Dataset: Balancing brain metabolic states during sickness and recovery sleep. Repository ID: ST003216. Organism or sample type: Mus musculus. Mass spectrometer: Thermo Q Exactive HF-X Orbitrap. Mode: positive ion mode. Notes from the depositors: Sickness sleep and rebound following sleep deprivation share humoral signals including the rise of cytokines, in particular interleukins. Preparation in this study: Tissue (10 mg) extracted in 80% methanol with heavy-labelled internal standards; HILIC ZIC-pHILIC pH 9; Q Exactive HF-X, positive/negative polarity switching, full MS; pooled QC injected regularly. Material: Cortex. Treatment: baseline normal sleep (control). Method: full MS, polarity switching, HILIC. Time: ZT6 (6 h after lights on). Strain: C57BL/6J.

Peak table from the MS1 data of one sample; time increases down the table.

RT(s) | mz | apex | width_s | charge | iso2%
658 | 307.0829 | 5.4e6 | 9 | - | -
658 | 613.1585 | 6.8e5 | 9 | - | -
658 | 259.9752 | 4.6e5 | 16 | - | -
659 | 176.9809 | 1.1e6 | 11 | - | -
659 | 307.5846 | 9.6e5 | 11 | - | -
659 | 393.9195 | 9.1e5 | 23 | - | -
659 | 621.1921 | 6.0e5 | 20 | - | -
659 | 308.0807 | 4.8e5 | 6 | - | -
659 | 315.9414 | 4.6e5 | 22 | - | -
659 | 352.9631 | 3.5e5 | 10 | - | -
659 | 348.0699 | 2.8e5 | 20 | - | -
661 | 352.9245 | 2.7e6 | 8 | - | -
661 | 129.1273 | 3.6e5 | 11 | - | -
661 | 828.0874 | 2.9e5 | 17 | - | -
661 | 101.0709 | 2.8e5 | 106 | - | -
661 | 164.0668 | 2.8e5 | 84 | - | -
662 | 709.7898 | 6.9e5 | 33 | - | -
662 | 176.9426 | 5.0e5 | 6 | - | -
662 | 327.2525 | 4.9e5 | 75 | - | -
662 | 177.0018 | 4.2e5 | 4 | - | -
662 | 213.0947 | 4.1e5 | 14 | - | -
662 | 171.1491 | 3.7e5 | 16 | - | -
662 | 225.1310 | 2.6e5 | 21 | - | -
663 | 132.1019 | 2.4e6 | 91 | - | -
663 | 156.0767 | 3.3e5 | 9 | - | -
663 | 331.0018 | 3.2e5 | 20 | - | -
664 | 128.1069 | 3.0e6 | 45 | 1 | -
664 | 260.1966 | 2.2e6 | 11 | 1 | -
664 | 263.0871 | 8.4e5 | 9 | - | -
664 | 710.3623 | 5.5e5 | 10 | - | -
664 | 176.9292 | 4.9e5 | 22 | - | -
665 | 98.9841 | 4.5e6 | 25 | - | -
665 | 714.6422 | 9.4e5 | 8 | - | -
665 | 109.0760 | 3.2e5 | 17 | - | -
665 | 158.0448 | 3.1e5 | 26 | - | -
665 | 245.0766 | 3.0e5 | 6 | - | -
665 | 136.1049 | 2.6e5 | 86 | - | -
666 | 710.0767 | 6.1e5 | 11 | - | -
666 | 355.2838 | 4.1e5 | 65 | - | -
667 | 126.1025 | 8.6e5 | 13 | - | -
